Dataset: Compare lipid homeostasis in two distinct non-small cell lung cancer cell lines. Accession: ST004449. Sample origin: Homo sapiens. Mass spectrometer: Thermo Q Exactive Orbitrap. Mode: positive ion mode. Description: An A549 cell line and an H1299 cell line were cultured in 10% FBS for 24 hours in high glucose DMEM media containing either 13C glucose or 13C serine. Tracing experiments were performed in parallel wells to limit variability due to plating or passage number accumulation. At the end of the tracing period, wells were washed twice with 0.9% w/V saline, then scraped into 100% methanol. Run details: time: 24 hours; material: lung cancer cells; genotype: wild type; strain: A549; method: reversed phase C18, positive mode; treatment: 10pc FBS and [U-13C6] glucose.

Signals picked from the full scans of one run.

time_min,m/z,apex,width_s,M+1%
12.28,612.5340,5.4e5,4,-
12.29,816.5840,2.0e6,5,-
12.29,840.5246,7.8e5,4,-
12.31,1549.1851,2.3e6,7,85
12.31,797.0787,8.4e5,5,-
12.31,1012.9071,4.6e5,4,-
12.32,1552.1860,1.6e6,11,-
12.32,1562.2289,9.9e5,6,-
12.32,1597.1862,9.3e5,8,-
12.32,1571.1640,7.3e5,5,-
12.32,518.4486,5.9e5,5,-
12.33,893.5946,2.4e6,7,55
12.33,844.6337,1.6e6,10,-
12.33,1601.2033,1.1e6,7,-
12.33,866.5390,5.7e5,6,-
12.33,785.5174,5.6e5,5,-
12.33,802.6155,5.6e5,10,-
12.33,202.1896,3.7e5,4,-
12.33,551.5024,2.7e5,13,-
12.35,856.5812,3.2e6,6,44
12.35,845.6415,2.7e6,8,84
12.35,814.5337,2.6e6,6,72
12.35,803.5829,2.6e6,8,73
12.35,890.5845,2.3e6,7,48
12.35,817.5460,2.2e6,6,43
12.35,1572.1877,1.8e6,7,96
12.35,859.6879,1.6e6,7,55
12.35,802.5855,1.4e6,3,-
12.35,862.6995,1.3e6,7,52
12.35,815.7017,7.1e5,7,-
12.36,1575.2020,3.5e6,6,86
12.36,805.5956,3.1e6,6,58
12.36,798.5719,2.6e6,5,51
12.36,807.6699,2.6e6,7,-
12.36,810.0851,1.7e6,6,53
12.36,859.5913,1.4e6,8,-
12.36,824.5548,1.3e6,9,50
12.36,1534.1575,9.8e5,5,64
12.36,1029.2900,6.8e5,8,-
12.36,1586.2318,6.4e5,8,-
12.36,1596.1880,6.0e5,11,-
12.36,827.7068,6.0e5,13,-
12.36,1492.1136,4.5e5,4,-
12.36,742.6219,4.1e5,13,-
12.36,1006.8576,3.3e5,6,-
12.37,827.5657,1.2e6,8,60
12.37,1494.1040,7.2e5,5,-
12.37,1600.2012,6.9e5,10,-
12.38,762.5380,1.9e6,5,-
12.38,717.5518,7.4e5,9,-
12.38,1598.1897,6.8e5,9,-
12.38,1530.1391,6.2e5,7,123
12.38,812.6853,6.2e5,6,-
12.40,714.5422,1.8e6,13,43
12.40,1554.1394,1.4e6,6,101
12.40,1512.0977,1.3e6,6,104
12.40,1515.1081,1.2e6,6,72
12.40,809.6759,1.1e6,9,-
12.40,762.6266,7.5e5,3,-
12.40,1582.1462,7.1e5,6,-
12.40,1005.8548,6.6e5,29,-
12.40,209.0114,5.9e5,246,-
12.40,683.6068,5.8e5,15,-
12.40,1520.1119,5.6e5,5,-
12.40,1056.9629,4.0e5,18,-
12.41,751.5966,2.9e6,8,59
12.42,630.5431,3.2e6,6,33
12.42,806.5082,2.0e6,6,31
12.42,1558.0722,1.7e6,6,106
12.42,800.5658,1.3e6,7,-
12.42,1599.1975,8.8e5,9,-
12.42,1576.1234,6.5e5,4,140
12.42,706.5368,5.5e5,6,-
12.42,872.6526,5.1e5,9,-
12.42,699.6042,5.1e5,11,-
12.42,637.5676,4.2e5,6,-
12.42,1534.0833,4.1e5,7,-
12.44,812.5137,3.2e6,8,53
12.44,759.5707,1.9e6,8,-
12.44,801.5748,1.5e6,9,-
12.44,802.5728,1.4e6,6,-
12.44,805.5816,1.4e6,3,-
12.44,798.5577,1.0e6,3,-
12.44,1544.1102,8.2e5,3,-
12.44,914.5846,7.9e5,7,-
12.44,869.6459,7.6e5,8,-
12.44,1581.1480,7.0e5,4,-
12.44,1521.1030,6.2e5,6,-
12.44,809.5181,5.6e5,5,-
12.44,712.6078,5.0e5,5,-
12.44,1581.0603,4.7e5,6,-
12.44,742.5882,4.5e5,5,-
12.44,894.5183,4.4e5,4,-
12.45,860.6122,2.0e6,14,-
12.45,763.5368,1.9e6,7,39
12.45,676.5260,1.5e6,6,51
12.45,685.5568,7.4e5,5,-
12.45,684.5550,5.8e5,5,-
12.45,686.5607,5.4e5,6,-
12.45,848.5553,5.4e5,6,-
